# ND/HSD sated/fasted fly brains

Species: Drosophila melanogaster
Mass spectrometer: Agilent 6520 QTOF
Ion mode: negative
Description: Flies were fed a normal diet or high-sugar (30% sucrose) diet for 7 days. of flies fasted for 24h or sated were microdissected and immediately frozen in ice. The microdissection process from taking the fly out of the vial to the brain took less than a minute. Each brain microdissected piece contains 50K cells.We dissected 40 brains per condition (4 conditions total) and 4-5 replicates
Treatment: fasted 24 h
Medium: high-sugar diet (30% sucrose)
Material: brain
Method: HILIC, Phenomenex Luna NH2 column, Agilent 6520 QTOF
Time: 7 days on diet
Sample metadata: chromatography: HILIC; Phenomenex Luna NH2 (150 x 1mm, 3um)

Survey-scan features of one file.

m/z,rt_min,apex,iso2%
439.274,3.81,8.1e2,-
487.425,3.85,1.2e3,-
842.425,3.86,1.3e3,-
367.228,3.86,9.3e2,-
1031.979,3.86,8.4e2,-
194.081,3.86,7.1e2,-
480.484,3.88,1.1e3,-
493.467,3.88,1.0e3,-
971.572,3.88,7.4e2,-
842.571,3.88,7.1e2,-
800.535,3.90,9.0e2,-
569.265,3.90,7.9e2,-
176.979,3.90,6.9e2,-
737.228,3.93,7.6e2,-
242.078,3.95,1.4e3,-
469.282,3.96,2.0e3,-
438.440,3.96,9.0e2,-
368.976,3.96,6.8e2,-
793.500,3.98,7.3e2,-
718.525,4.00,1.8e3,-
765.468,4.00,7.1e2,-
112.984,4.00,6.5e2,-
513.311,4.01,1.1e3,-
475.358,4.01,8.5e2,-
455.267,4.03,1.2e3,-
479.469,4.03,9.1e2,-
459.397,4.03,7.6e2,-
718.512,4.05,1.7e3,-
361.008,4.05,6.9e2,-
210.922,4.05,6.6e2,-
467.143,4.06,1.2e3,30
194.938,4.06,1.2e3,-
173.959,4.06,9.8e2,-
731.572,4.06,7.7e2,-
768.493,4.08,1.8e3,-
232.922,4.08,1.6e3,-
689.528,4.10,1.0e3,-
421.404,4.11,1.4e3,-
411.384,4.11,9.7e2,-
281.254,4.11,8.3e2,-
529.306,4.13,8.2e2,-
411.390,4.13,8.1e2,-
113.024,4.13,6.5e2,-
411.240,4.15,1.8e3,-
285.100,4.15,1.6e3,-
442.255,4.15,8.5e2,-
431.363,4.15,7.9e2,-
499.292,4.15,7.3e2,-
382.377,4.16,1.5e3,-
513.164,4.16,1.3e3,-
419.386,4.16,8.9e2,-
181.070,4.18,8.2e2,-
249.019,4.20,7.2e2,-
208.934,4.20,6.7e2,-
437.406,4.21,2.1e3,-
235.180,4.21,8.8e2,-
341.201,4.23,1.9e3,-
356.132,4.23,6.9e2,-
441.112,4.23,6.3e2,-
383.353,4.25,1.5e3,-
517.089,4.25,7.1e2,-
717.523,4.26,1.7e3,-
174.956,4.28,8.8e2,-
631.481,4.28,6.9e2,-
463.346,4.30,1.1e3,-
383.359,4.30,9.5e2,-
403.337,4.30,9.3e2,-
409.162,4.30,8.4e2,-
227.202,4.30,6.5e2,-
501.147,4.31,1.2e3,-
577.124,4.31,8.3e2,-
268.148,4.31,8.0e2,-
89.024,4.31,7.2e2,-
479.164,4.33,9.5e2,-
476.280,4.33,8.8e2,-
233.044,4.33,7.9e2,-
366.343,4.33,7.1e2,-
285.045,4.38,7.5e2,-
731.574,4.38,7.4e2,-
478.164,4.40,1.4e3,-
208.932,4.40,7.9e2,-
1031.981,4.41,6.8e2,-
409.372,4.43,1.9e3,-
365.342,4.45,1.8e3,-
702.541,4.45,8.0e2,-
435.314,4.46,1.0e3,-
208.070,4.50,1.4e3,-
184.018,4.50,9.3e2,-
294.183,4.50,7.4e2,-
179.057,4.50,7.4e2,-
199.170,4.50,6.7e2,-
563.109,4.53,1.2e3,-
247.047,4.55,9.7e2,-
487.131,4.56,1.3e3,-
715.516,4.58,1.6e3,-
193.054,4.58,1.0e3,-
278.169,4.58,7.6e2,-
455.226,4.61,7.8e2,-
473.119,4.61,7.2e2,-
818.572,4.61,7.0e2,-
179.055,4.63,7.5e2,-
121.030,4.63,7.4e2,-
361.005,4.63,6.3e2,-
323.170,4.65,1.4e3,-
337.188,4.65,7.3e2,-
337.311,4.66,1.7e3,-
527.112,4.68,1.5e3,-
300.151,4.68,7.3e2,-
820.562,4.68,7.1e2,-
261.056,4.70,6.8e2,-
194.939,4.71,1.1e3,-
208.069,4.73,1.2e3,-
433.213,4.73,9.1e2,-
313.300,4.73,6.6e2,-
233.041,4.75,7.3e2,-
192.903,4.76,8.9e2,-
292.890,4.76,8.4e2,-
407.281,4.78,6.6e2,-
177.039,4.80,8.0e2,-
285.042,4.80,7.3e2,-
816.571,4.80,6.8e2,-
285.099,4.81,2.0e3,-
174.955,4.81,1.2e3,-
176.981,4.81,9.9e2,-
270.880,4.81,9.9e2,-
235.180,4.81,7.9e2,-
617.282,4.81,7.0e2,-
208.934,4.83,1.3e3,-
969.003,4.83,9.0e2,-
120.038,4.83,8.6e2,-
233.044,4.83,6.8e2,-
157.036,4.85,1.5e3,-
155.946,4.85,1.1e3,-
706.994,4.85,7.0e2,-
377.233,4.86,1.5e3,-
307.263,4.86,1.1e3,-
313.166,4.86,9.8e2,-
745.539,4.86,9.4e2,-
141.016,4.88,1.4e3,-
283.139,4.88,8.7e2,-
205.159,4.88,6.6e2,-
463.327,4.90,7.6e2,-
807.987,4.90,6.8e2,-
298.283,4.91,1.1e3,-
367.244,4.91,9.1e2,-
194.937,4.93,1.3e3,-
210.921,4.93,1.3e3,-
286.911,4.93,1.0e3,-
310.282,4.93,7.3e2,-
292.893,4.93,6.9e2,-
209.081,4.95,1.4e3,-
192.900,4.95,7.3e2,-
309.156,4.96,1.8e3,-
382.249,4.96,8.1e2,-
305.247,4.96,6.6e2,-
247.046,4.98,1.3e3,-
401.233,4.98,1.2e3,-
457.230,4.98,1.1e3,-
416.327,4.98,6.9e2,-
249.029,5.00,7.5e2,-
112.985,5.01,7.1e2,-
336.898,5.03,1.7e3,-
323.255,5.03,9.0e2,-
299.258,5.03,7.0e2,-
156.944,5.03,6.7e2,-
367.249,5.05,1.2e3,-
376.219,5.05,1.2e3,-
286.273,5.05,1.2e3,-
307.261,5.05,9.2e2,-
509.351,5.05,8.4e2,-
249.035,5.05,7.0e2,-
312.173,5.06,1.7e3,-
495.334,5.06,9.0e2,-
295.262,5.08,1.0e3,-
323.208,5.10,1.4e3,-
295.140,5.10,1.2e3,-
495.181,5.10,8.5e2,-
829.492,5.10,6.4e2,-
363.247,5.11,1.1e3,-
339.209,5.11,8.8e2,-
285.042,5.11,7.3e2,-
379.080,5.13,1.0e3,-
209.079,5.13,9.4e2,-
247.044,5.15,1.2e3,-
297.274,5.16,1.4e3,-
176.984,5.16,8.7e2,-
270.880,5.16,7.4e2,-
177.043,5.23,6.8e2,-
276.170,5.26,9.8e2,-
849.563,5.26,9.4e2,-
884.536,5.26,7.6e2,-
376.224,5.28,9.2e2,-
495.175,5.28,6.4e2,-
365.252,5.31,9.6e2,-
339.320,5.31,6.7e2,-
361.233,5.33,6.6e2,-
847.546,5.35,1.4e3,-
271.241,5.35,8.9e2,-
899.498,5.35,8.0e2,-
897.486,5.36,1.5e3,-
380.254,5.38,6.5e2,-
337.234,5.40,1.6e3,-
481.319,5.40,6.5e2,-
431.143,5.41,9.0e2,-
855.977,5.41,6.7e2,-
431.136,5.43,8.1e2,-
176.982,5.43,8.0e2,-
915.481,5.43,7.4e2,-
941.525,5.45,1.0e3,-
235.182,5.45,8.8e2,-
265.147,5.45,8.6e2,-
205.159,5.45,8.5e2,-
295.227,5.45,8.0e2,-
361.236,5.45,7.0e2,-
849.549,5.45,6.6e2,-
271.236,5.46,9.6e2,-
846.540,5.46,7.6e2,-
339.214,5.46,7.5e2,-
373.203,5.48,1.3e3,-
268.236,5.48,1.1e3,-
838.548,5.50,1.3e3,-
895.473,5.50,1.3e3,-
194.941,5.50,8.0e2,-
845.527,5.51,1.5e3,-
171.136,5.51,1.0e3,-
917.483,5.51,9.1e2,-
309.200,5.51,8.4e2,-
843.507,5.51,6.6e2,-
893.467,5.51,6.5e2,-
224.057,5.53,1.2e3,-
939.506,5.53,6.9e2,-
880.505,5.55,1.4e3,-
325.187,5.56,1.5e3,-
379.084,5.56,1.1e3,-
871.483,5.60,6.9e2,-
877.485,5.63,1.2e3,-
247.046,5.63,1.1e3,-
174.953,5.65,9.4e2,-
199.084,5.65,6.9e2,-
819.515,5.65,6.4e2,-
232.925,5.68,1.4e3,-
821.525,5.70,8.5e2,-
247.042,5.73,1.6e3,-
177.040,5.73,6.9e2,-
295.180,5.75,2.0e3,-
297.244,5.75,1.7e3,-
239.200,5.76,1.8e3,-
251.202,5.78,9.8e2,-
467.142,5.80,1.8e3,-
635.295,5.80,1.2e3,-
337.212,5.80,8.5e2,-
285.044,5.80,7.5e2,-
173.956,5.81,1.5e3,-
738.507,5.81,1.3e3,-
235.181,5.81,1.0e3,-
810.520,5.81,9.8e2,-
176.981,5.81,9.2e2,-
224.057,5.81,7.2e2,-
843.496,5.81,6.4e2,-
326.186,5.83,8.2e2,-
239.126,5.83,7.8e2,-
1031.987,5.83,7.4e2,-
360.268,5.83,6.6e2,-
210.923,5.85,1.3e3,-
199.168,5.85,1.3e3,-
327.165,5.86,6.4e2,-
958.972,5.88,1.0e3,-
258.921,5.90,1.9e3,-
435.082,5.90,9.2e2,-
186.972,5.90,8.9e2,-
361.148,5.90,7.6e2,-
210.922,5.91,1.6e3,-
345.171,5.91,1.4e3,-
267.194,5.91,1.2e3,-
297.156,5.91,6.6e2,-
311.178,5.93,1.4e3,-
358.875,5.93,6.3e2,-
233.044,5.95,9.9e2,-
310.208,5.95,8.4e2,-
209.067,5.95,7.5e2,-
453.287,5.96,1.2e3,-
261.057,5.96,8.8e2,-
251.202,5.96,7.6e2,-
233.924,5.96,7.5e2,-
270.880,5.98,1.1e3,-
781.485,5.98,9.1e2,-
477.390,5.98,8.4e2,-
265.148,5.98,7.4e2,-
803.471,6.00,1.1e3,-
235.178,6.00,9.2e2,-
439.272,6.00,9.0e2,-
116.072,6.01,1.3e3,-
297.246,6.03,7.7e2,-
225.079,6.03,7.4e2,-
275.167,6.03,7.2e2,-
714.506,6.05,2.0e3,-
230.211,6.05,1.0e3,-
712.490,6.05,8.1e2,-
407.262,6.05,7.7e2,-
292.889,6.05,7.3e2,-
361.143,6.05,7.1e2,-
134.973,6.05,7.0e2,-
448.138,6.06,1.4e3,-
477.396,6.06,8.0e2,-
278.226,6.06,7.7e2,-
312.906,6.06,7.7e2,-
467.148,6.06,7.7e2,-
253.018,6.06,6.9e2,-
729.562,6.08,2.0e3,-
193.053,6.08,1.5e3,-
286.911,6.08,1.1e3,-
363.091,6.08,9.9e2,-
239.075,6.10,8.7e2,-
881.025,6.10,6.3e2,-
743.541,6.11,2.0e3,-
779.471,6.11,1.6e3,-
194.937,6.11,1.4e3,-
177.041,6.11,7.9e2,-
212.075,6.11,6.5e2,-
226.190,6.13,1.3e3,-
155.946,6.13,1.2e3,-
280.250,6.13,9.9e2,-
217.024,6.13,6.5e2,-
378.090,6.15,1.1e3,-
176.981,6.15,9.5e2,-
449.137,6.15,8.1e2,-
112.985,6.16,6.4e2,-
621.097,6.20,2.0e3,-
156.947,6.21,9.6e2,-
712.491,6.21,8.8e2,-
215.031,6.23,1.2e3,-
435.083,6.23,8.9e2,-
192.902,6.23,8.4e2,-
235.180,6.23,8.1e2,-
485.283,6.23,6.6e2,-
969.001,6.25,8.2e2,-
282.084,6.26,1.5e3,-
717.524,6.26,8.2e2,-
739.511,6.26,7.2e2,-
180.060,6.26,6.8e2,-
361.005,6.28,8.2e2,-
94.981,6.28,6.5e2,-
730.569,6.30,1.1e3,-
161.042,6.30,9.7e2,-
201.039,6.30,6.9e2,-
138.938,6.30,6.5e2,-
509.287,6.31,9.0e2,-
622.099,6.31,7.7e2,-
174.955,6.33,1.5e3,-
1031.978,6.33,8.2e2,-
116.071,6.33,8.1e2,-
622.106,6.33,7.0e2,-
194.940,6.36,1.3e3,-
214.188,6.36,6.5e2,-
208.070,6.38,1.7e3,-
270.880,6.38,1.2e3,-
177.039,6.38,9.2e2,-
226.188,6.38,6.5e2,-
143.108,6.41,1.4e3,-
186.973,6.41,7.3e2,-
176.044,6.46,1.7e3,-
483.271,6.46,8.9e2,-
361.011,6.46,6.6e2,-
299.257,6.46,6.6e2,-
129.091,6.46,6.4e2,-
141.016,6.48,1.3e3,-
194.901,6.48,7.6e2,-
617.329,6.48,6.4e2,-
687.543,6.50,1.4e3,-
176.928,6.50,8.9e2,-
284.270,6.50,8.2e2,-
261.055,6.51,7.1e2,-
507.273,6.53,1.4e3,-
210.919,6.56,1.6e3,-
215.036,6.56,7.5e2,-
659.508,6.56,6.5e2,-
282.083,6.58,1.6e3,-
727.993,6.58,6.5e2,-
744.551,6.60,1.3e3,-
192.902,6.63,1.1e3,-
983.996,6.68,1.9e3,-
174.956,6.68,1.2e3,-
456.171,6.68,7.2e2,-
177.037,6.68,7.0e2,-
171.138,6.70,1.2e3,-
270.878,6.70,9.6e2,-
205.160,6.70,9.5e2,-
285.100,6.71,1.8e3,-
249.029,6.71,9.9e2,-
295.157,6.71,7.1e2,-
247.044,6.73,1.8e3,-
115.070,6.73,1.2e3,-
138.020,6.73,6.9e2,-
176.982,6.75,9.1e2,-
121.028,6.78,7.5e2,-
249.035,6.80,9.7e2,-
342.112,6.86,1.4e3,-
481.256,6.86,1.3e3,-
210.920,6.88,1.5e3,-
115.066,6.88,1.4e3,-
